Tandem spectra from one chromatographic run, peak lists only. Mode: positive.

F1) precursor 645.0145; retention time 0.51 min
M/Z       Rel. Int.
220.9080  17
245.9351  19
276.9407  14
327.3983  15
330.9457  14
338.9491  13
448.7300  22
453.1468  27
490.5991  34
504.9336  18
513.8788  12
521.9209  13
577.1052  20
582.0186  13
588.0419  15
602.0223  15
638.1279  12
641.5107  28
642.0021  26
645.0132  100

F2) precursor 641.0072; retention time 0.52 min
M/Z       Rel. Int.
83.0226   25
121.0652  24
168.0051  30
220.9183  29
258.8149  25
283.0662  18
313.8511  31
334.3091  21
337.9553  20
365.9598  19
399.9616  24
400.7198  22
513.0511  20
518.0081  28
522.8203  19
549.9706  18
551.1217  18
553.8600  26
565.7681  21
582.0120  25
582.9887  17
602.0128  77
603.0159  30
605.0371  20
610.4006  18
626.8548  27
641.0161  100

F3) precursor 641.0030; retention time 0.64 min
M/Z       Rel. Int.
207.0032  30
227.9929  36
262.8226  20
309.9536  31
350.9369  29
352.8922  18
394.9590  38
417.9301  20
435.9802  22
446.0098  21
456.0001  18
458.9618  22
501.9908  51
512.6930  22
542.0015  36
562.0133  36
569.3526  20
582.0130  40
601.7427  24
602.0261  78
603.0213  26
605.0417  27
635.2123  48
636.6542  19
638.9571  23
641.0125  100

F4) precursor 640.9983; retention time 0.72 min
M/Z       Rel. Int.
212.9404  24
266.9701  28
268.9401  34
286.0211  30
311.9523  26
334.1666  21
347.9569  34
401.9111  23
437.9676  22
489.3361  32
490.8645  22
521.9965  18
539.9976  21
555.8022  25
562.0013  30
596.9673  22
602.0219  100
603.0090  67
603.9995  20
617.9642  25
622.0349  37
622.1840  24
637.5806  40
641.0019  53

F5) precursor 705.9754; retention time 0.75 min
M/Z       Rel. Int.
84.9104   7
244.9210  6
254.9202  12
274.9353  12
284.9193  7
287.9568  10
384.8707  6
393.9657  8
409.8057  6
448.0043  13
460.6982  7
463.8763  8
478.9965  6
480.2411  10
487.9457  5
535.9351  7
542.2949  9
562.0003  6
582.0203  15
601.6511  7
602.0397  20
603.0240  15
644.0142  100
645.0306  14
666.8904  7
698.0057  7
705.9837  52

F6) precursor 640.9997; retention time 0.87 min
M/Z       Rel. Int.
91.0556   10
207.9514  10
209.9525  11
227.1194  11
266.8633  6
269.9367  8
271.1019  11
285.9812  12
308.9827  11
329.9536  9
393.7881  7
395.9618  9
456.9761  9
477.9945  12
478.9699  6
498.8439  12
499.9893  7
500.7971  7
521.7403  6
562.0076  7
580.3325  8
580.8458  7
582.0061  8
596.9614  10
599.4807  10
599.6489  10
601.1498  11
602.0173  51
605.0247  6
637.9646  13
640.9999  100

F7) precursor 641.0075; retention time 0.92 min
M/Z       Rel. Int.
171.9528  33
186.9595  33
206.9702  34
247.9352  100
254.9325  23
321.8158  22
348.0680  33
374.1064  23
398.8357  22
437.9971  24
456.0010  28
477.9956  45
488.7851  30
517.9356  34
517.9904  27
521.9792  20
530.0103  23
533.1395  23
535.9236  23
535.9608  29
542.0081  38
582.0112  37
601.8680  32
602.0073  37
622.0198  24
637.9823  39
641.0162  63

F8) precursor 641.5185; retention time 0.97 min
M/Z       Rel. Int.
125.9896  34
177.9170  18
246.9490  31
252.9397  42
290.9294  28
328.7590  27
331.9525  23
477.0024  24
490.2431  31
494.9810  28
501.9800  28
531.9150  31
540.0151  24
542.0054  23
562.0228  26
582.0287  45
585.9033  26
598.8821  20
600.8963  22
602.0174  100
603.0174  20
604.0084  23
614.2068  30
633.6418  30
639.0821  24
639.9983  23

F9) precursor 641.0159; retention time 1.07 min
M/Z       Rel. Int.
246.9088  11
270.8680  7
285.9565  15
352.0287  9
352.9451  7
433.1189  8
460.8637  7
519.0009  13
520.0140  8
527.6393  10
541.7668  14
555.9394  8
559.0579  9
561.9977  9
570.7668  11
582.0305  15
592.1712  8
596.1182  8
602.0266  75
603.0205  12
622.0571  13
637.9661  13
641.0070  100

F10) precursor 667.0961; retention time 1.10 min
M/Z       Rel. Int.
147.0151  8
149.0593  8
165.9498  10
187.0334  6
330.0185  8
333.9357  8
336.9373  9
373.9622  6
448.8628  6
455.9983  6
459.6659  9
472.0693  9
475.0732  9
475.9856  6
484.7823  6
500.0044  12
504.1169  8
532.9041  9
540.0156  6
558.0256  7
570.8791  6
595.5042  7
601.0928  6
619.8016  6
620.8831  5
621.9299  7
622.0261  100
628.8484  8

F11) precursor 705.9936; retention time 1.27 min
M/Z       Rel. Int.
84.9587   8
160.9533  6
249.8963  5
269.9436  7
369.9368  6
373.9574  5
393.9636  4
397.2941  5
435.9801  5
461.8214  5
473.7289  8
485.8005  7
506.6941  4
590.8905  6
602.0255  30
603.0255  5
622.0352  10
629.8313  5
644.0105  100
645.0073  17
646.0031  6
647.7659  6
651.8055  6
654.3796  11
685.9547  5
689.0738  7
705.9864  57

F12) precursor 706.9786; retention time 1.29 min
M/Z       Rel. Int.
82.9449   6
84.9560   10
99.0017   6
186.9628  6
231.0079  10
254.9339  8
291.0066  9
324.9587  12
335.9704  9
354.9579  5
371.9743  7
453.9947  7
476.7036  6
492.7954  9
499.9952  6
517.9428  6
518.0049  6
528.4564  11
582.0349  9
602.0247  26
603.0117  7
603.1135  7
624.6247  9
625.0690  7
642.8062  6
644.0113  100
645.0109  31
646.0283  6
655.3030  6
665.9844  6
676.4028  7
681.2966  6
685.9659  11
695.4205  10
706.9850  12

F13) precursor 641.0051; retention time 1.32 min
M/Z       Rel. Int.
215.8885  12
225.9285  11
309.9636  12
310.9517  13
318.9999  28
393.9804  10
411.7962  16
457.9101  10
514.4444  12
518.0078  13
521.9959  10
538.0104  14
539.9929  22
568.5133  10
579.9606  11
581.4062  18
582.7361  11
599.8542  16
602.0182  100
622.0225  11
633.4771  9
641.0046  78

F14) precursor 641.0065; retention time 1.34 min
M/Z       Rel. Int.
166.9596  21
226.9192  11
269.9951  17
272.8210  11
289.9141  12
318.9359  18
326.9453  11
333.9507  10
351.9173  13
391.9283  14
423.9342  16
502.0110  15
520.0103  14
521.9887  13
541.9909  12
542.0266  17
556.5042  14
586.0200  11
602.0246  100
637.9090  10
641.0060  86

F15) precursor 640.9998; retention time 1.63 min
M/Z       Rel. Int.
125.9903  20
139.1446  20
170.9658  12
243.9323  22
270.0039  18
331.9492  13
334.0759  18
370.8899  15
371.9789  20
374.7685  21
395.0219  19
408.9278  15
413.9862  14
418.1027  18
458.8078  18
459.9425  18
470.9451  16
471.8506  16
477.9855  13
499.9800  28
513.2463  14
518.8220  12
528.9890  19
529.7867  16
539.9966  15
579.9667  15
580.9055  15
582.0464  20
583.0532  23
589.9153  14
600.7274  13
602.0280  100
603.0317  20
604.0333  14
637.9667  13
641.0041  73

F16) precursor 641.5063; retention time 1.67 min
M/Z       Rel. Int.
250.9022  17
254.9752  20
272.9243  21
311.9473  28
331.9538  15
350.9561  15
371.9721  13
387.0343  18
422.1391  17
433.0220  22
452.9815  19
459.9171  14
459.9940  26
460.8806  17
465.8268  18
471.9157  19
477.9887  27
518.0227  15
558.0251  14
568.7118  18
582.0198  15
597.9609  25
599.9470  16
602.0225  100
603.0245  27
622.0073  33
637.9814  19
639.9771  24

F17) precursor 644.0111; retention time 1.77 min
M/Z       Rel. Int.
146.9701  2
204.0047  3
207.9917  2
272.9314  2
308.9930  3
423.8217  3
479.9690  3
483.6663  2
484.7031  2
496.9807  2
501.9886  2
512.7324  2
518.0168  3
538.9780  2
562.0108  2
563.0038  3
571.9738  2
574.8447  2
581.9911  2
600.7776  3
602.0270  10
602.9777  2
603.0304  2
631.4899  2
641.0021  20
641.5040  4
641.6403  3
641.7623  2
642.0024  3
644.0134  100

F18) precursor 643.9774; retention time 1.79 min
M/Z       Rel. Int.
123.0155  20
227.9308  33
228.9125  18
233.0087  24
247.0572  27
247.9303  25
267.9407  24
289.9439  25
294.9946  19
300.9936  28
318.9912  25
344.0602  32
353.9611  33
377.0086  25
399.2180  31
431.0349  17
437.9710  21
529.8330  19
537.9977  24
539.9924  20
541.9987  46
582.0027  28
586.3121  30
602.0295  78
603.0168  28
623.0086  28
638.2387  24
639.9586  24
640.9987  100
642.0014  59

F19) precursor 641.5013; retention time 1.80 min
M/Z       Rel. Int.
125.9906  39
183.9876  21
195.9628  54
204.9734  26
211.9308  55
232.9234  47
239.9460  32
296.9426  39
336.9463  46
371.9523  26
402.7910  32
406.8110  26
410.9991  29
432.9232  24
434.1532  38
434.9033  32
437.0234  28
457.9892  25
475.9834  22
481.9670  25
518.0136  45
531.9147  25
541.0609  28
550.1127  32
562.0006  22
602.0179  100
603.0292  43
620.1866  25
622.0052  29
637.9784  34
641.5015  43

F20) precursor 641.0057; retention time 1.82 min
M/Z       Rel. Int.
186.9875  18
210.9146  15
269.9385  13
329.9612  11
354.9668  15
372.9764  11
373.9608  15
377.3597  25
393.9778  15
402.9109  18
405.8936  18
409.4999  23
415.1465  13
422.8064  12
435.4617  18
450.8341  18
462.8716  15
497.8575  13
528.9607  18
540.0115  18
542.9967  17
565.2576  23
579.0302  16
582.0095  26
592.7931  19
601.9500  30
602.0291  59
602.2134  14
603.0562  11
617.9560  16
619.9593  13
622.0302  14
641.0034  100

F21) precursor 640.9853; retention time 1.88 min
M/Z       Rel. Int.
204.9750  36
252.9260  46
263.9543  26
339.2216  30
343.9507  33
392.9178  24
393.9478  21
424.8454  22
457.9917  18
466.7950  35
487.9639  27
502.4295  43
507.9365  37
518.0173  27
518.8126  24
525.4793  24
532.9769  18
537.6991  19
548.4601  34
561.9645  26
569.8802  25
582.0129  71
597.9657  36
602.0166  100
603.0238  40
604.0490  25
604.4378  21
628.6306  35

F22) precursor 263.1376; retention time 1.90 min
M/Z       Rel. Int.
155.8994  31
167.9422  28
178.0392  47
218.9715  31
221.9434  27
247.1936  22
250.9648  28
260.9967  62
261.1295  99
263.1353  100

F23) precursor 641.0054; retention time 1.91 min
M/Z       Rel. Int.
231.0564  16
247.9321  12
252.9306  16
276.9266  18
279.0439  18
291.9095  10
304.8620  13
351.9691  12
357.9723  11
378.9691  9
393.9698  20
402.7977  13
406.6835  21
432.9686  9
457.9820  11
478.0119  10
481.9140  10
487.1003  18
499.9934  12
502.8579  18
518.0048  29
521.9940  11
538.7954  12
541.9862  13
562.0005  11
582.0205  28
583.9642  11
587.9874  10
597.9682  17
602.0291  100
603.0167  16
605.9644  18
617.9255  9
620.0122  11
622.0540  32
640.9968  92

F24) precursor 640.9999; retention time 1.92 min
M/Z       Rel. Int.
118.0818  18
145.0158  21
204.9673  15
227.8955  12
252.9299  15
254.9282  14
292.9468  12
296.9348  14
351.9596  12
362.8320  14
376.9384  13
396.0392  10
396.4319  17
413.9762  15
415.9890  15
432.8716  12
435.9799  12
443.5116  22
453.9757  11
455.9849  10
456.0785  12
483.0718  14
517.9952  20
533.0504  22
538.0206  14
539.9594  12
562.0118  19
565.4086  13
585.9254  13
598.9775  11
601.9594  13
602.0199  96
603.0187  26
619.9706  14
637.9968  14
641.0014  100

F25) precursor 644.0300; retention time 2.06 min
M/Z       Rel. Int.
205.9588  9
224.9823  9
244.9196  7
275.0051  10
285.9676  13
295.1267  6
301.9309  6
315.0944  12
352.8262  8
357.9626  6
388.8284  9
413.1612  8
423.5053  10
435.8523  10
507.0320  9
508.8680  12
514.3491  12
521.9645  8
529.1430  9
537.1400  7
541.9983  8
561.9861  10
568.1430  10
582.0039  9
585.2431  6
602.0224  30
604.0637  8
641.0012  100

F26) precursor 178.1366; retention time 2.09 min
M/Z       Rel. Int.
74.9249   31
83.0396   45
91.0545   44
114.9727  76
117.9386  62
118.9173  32
119.0502  100

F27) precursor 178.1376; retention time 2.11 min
M/Z       Rel. Int.
108.9976  18
114.9733  14
119.0482  100
120.0539  13
131.0036  20
135.9599  18
137.9656  12
153.9092  14
167.0191  18

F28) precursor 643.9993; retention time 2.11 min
M/Z       Rel. Int.
149.0204  8
219.0271  10
244.8835  10
249.9293  8
269.9435  9
270.9568  19
275.0110  12
287.9568  13
288.9341  8
290.0056  10
291.0212  12
309.9626  10
311.0005  13
316.0616  10
330.9296  11
334.9243  8
349.0614  8
413.9481  9
445.0203  10
455.9840  10
475.9727  15
477.9868  10
502.7379  9
504.2064  11
512.0940  16
518.0163  9
531.0513  8
537.7249  10
558.2298  10
582.0070  15
602.0187  100
603.0203  13
611.0010  15
641.0024  95
641.2656  13
641.4863  28

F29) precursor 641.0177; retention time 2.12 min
M/Z       Rel. Int.
191.0925  42
205.9574  44
212.9203  62
245.9431  44
246.9271  79
247.9379  69
282.0388  40
290.0077  37
291.9474  35
331.9535  42
352.0258  48
387.4622  50
433.9322  50
443.1401  31
454.0038  31
458.8465  77
460.7220  42
472.7812  44
477.9855  71
479.9819  31
501.0342  37
501.9923  48
538.4342  42
542.0004  42
562.2032  31
563.0015  37
582.0082  38
590.8121  56
596.0718  42
602.0270  100
603.0341  58
620.6690  54
623.0410  62
638.0236  65
638.9836  69
639.2778  37

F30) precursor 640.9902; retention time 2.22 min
M/Z       Rel. Int.
133.9666  18
193.0818  23
197.0526  27
204.9703  20
229.9201  15
242.9640  25
247.0285  20
269.1135  25
274.9319  16
290.9923  17
347.1263  15
353.9548  26
364.1392  27
383.8306  19
403.0434  24
409.9772  16
415.9778  17
456.0172  37
459.9929  30
514.4044  22
530.7404  22
533.7731  29
537.9996  15
556.9511  19
559.0813  20
583.0105  16
596.9658  15
597.9579  39
602.0238  100
604.0477  21
625.3793  25
629.0577  21
637.9802  20
640.9978  88

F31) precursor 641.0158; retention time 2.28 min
M/Z       Rel. Int.
151.0882  39
168.9975  35
174.9951  37
205.1268  29
215.0969  43
226.9525  32
236.9706  27
246.9781  44
264.8757  43
289.6981  31
316.1238  27
320.9099  25
323.1616  21
323.9500  23
331.0004  40
344.8963  29
353.9641  27
363.9739  45
382.0485  44
394.9503  28
400.9270  29
435.9514  29
457.9992  25
473.2644  32
496.3017  27
496.8866  36
506.1861  29
518.0022  21
533.0562  28
538.0065  21
550.7102  32
561.0822  27
563.1642  21
572.8948  39
596.2209  24
602.0189  100

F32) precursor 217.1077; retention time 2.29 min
M/Z       Rel. Int.
118.0646  62
131.0068  79
151.9391  93
164.9255  62
174.1935  100
175.0631  71
192.9962  40
194.9453  50
196.0532  81
197.0190  52
206.9826  50

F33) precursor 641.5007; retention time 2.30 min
M/Z       Rel. Int.
179.0481  17
244.9260  13
246.9150  12
247.9947  18
270.9156  14
337.0989  13
339.2047  13
341.2372  13
348.0356  12
354.1497  17
359.9932  15
365.2058  14
373.9662  12
411.1832  14
483.7509  14
518.0098  15
521.9865  9
525.0971  9
582.0333  17
602.0266  100
603.0154  22
612.1160  11
614.4943  11
617.1591  12
637.9620  11
639.7241  13

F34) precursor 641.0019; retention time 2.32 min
M/Z       Rel. Int.
202.9325  9
209.1022  11
246.9565  8
254.9166  6
268.9868  10
274.9269  9
286.9921  7
311.9483  8
330.7520  7
360.8273  6
378.9687  6
391.0155  7
393.9758  8
423.0399  9
449.0390  9
477.9223  6
479.9812  6
489.0467  17
499.9901  6
511.7772  7
515.0370  7
518.9883  6
540.9875  7
541.9863  6
550.7824  7
578.9767  11
579.2801  7
581.8602  6
602.0256  36
603.0233  21
603.9946  11
609.3587  11
617.9838  7
622.0131  8
631.0071  7
641.0018  100

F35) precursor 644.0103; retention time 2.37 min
M/Z       Rel. Int.
125.9895  4
183.0778  7
205.9598  5
226.0594  7
278.0722  7
319.0004  5
326.0716  4
343.0381  5
351.9482  5
353.0075  5
392.2283  6
404.7853  6
435.9770  4
455.9959  7
465.7614  6
479.5129  5
499.9953  5
500.2054  6
525.1790  6
540.7968  4
541.9816  4
554.8503  5
570.7665  4
583.0196  7
590.0328  4
593.7347  4
594.7869  5
602.0164  28
603.0115  10
604.0162  5
639.9605  4
640.9976  31
641.3156  5
641.4738  5
641.6278  9
644.0118  100

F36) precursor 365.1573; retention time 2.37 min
M/Z       Rel. Int.
155.1066  4
169.0090  4
185.0460  4
189.0440  4
216.9161  3
217.1288  4
230.8790  3
271.9326  5
287.8910  5
304.0777  3
305.1544  5
306.1721  7
322.8978  5
347.0717  3
363.1601  100
363.3153  3

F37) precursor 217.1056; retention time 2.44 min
M/Z       Rel. Int.
88.9531   8
136.9338  9
136.9598  5
142.0918  13
151.9370  9
172.9908  10
189.0597  12
217.1022  100

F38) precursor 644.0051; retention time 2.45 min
M/Z       Rel. Int.
191.9637  3
207.0546  4
209.0219  3
274.9632  6
288.9955  4
307.0025  3
353.2170  5
368.8408  4
373.9679  4
381.0243  5
385.8794  4
387.1754  4
389.9434  4
393.9773  4
401.2651  4
402.4698  4
435.9929  3
494.0153  3
494.1853  4
517.9941  3
540.8180  4
541.9982  12
549.4891  4
557.5607  4
562.0352  4
583.4518  3
602.0134  21
602.3632  4
603.0415  9
619.8922  4
636.9913  6
641.0049  36
641.5046  22
641.7923  3
642.0085  3
644.0098  100

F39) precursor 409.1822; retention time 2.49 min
M/Z       Rel. Int.
125.0384  8
136.9345  6
185.9896  6
226.1064  5
264.9928  8
271.0398  4
276.8715  5
282.9017  4
287.9858  5
303.1167  5
306.0973  7
339.9233  4
342.9582  5
352.7559  4
357.2230  7
363.0173  7
363.1617  5
369.9612  5
372.7734  4
385.9905  9
391.9644  6
397.0205  4
401.9648  6
407.1005  4
407.1865  56
409.1827  100

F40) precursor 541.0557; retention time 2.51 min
M/Z       Rel. Int.
156.0113  39
157.0162  6
271.0330  100
272.0389  11
273.0278  8

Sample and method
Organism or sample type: Homo sapiens
Acquired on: maXis impact HD
Material: stool (fecal swab)
Method: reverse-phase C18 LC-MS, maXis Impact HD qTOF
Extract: 90% ethanol-water
Study: American Gut Phase 1 - Metabolomics
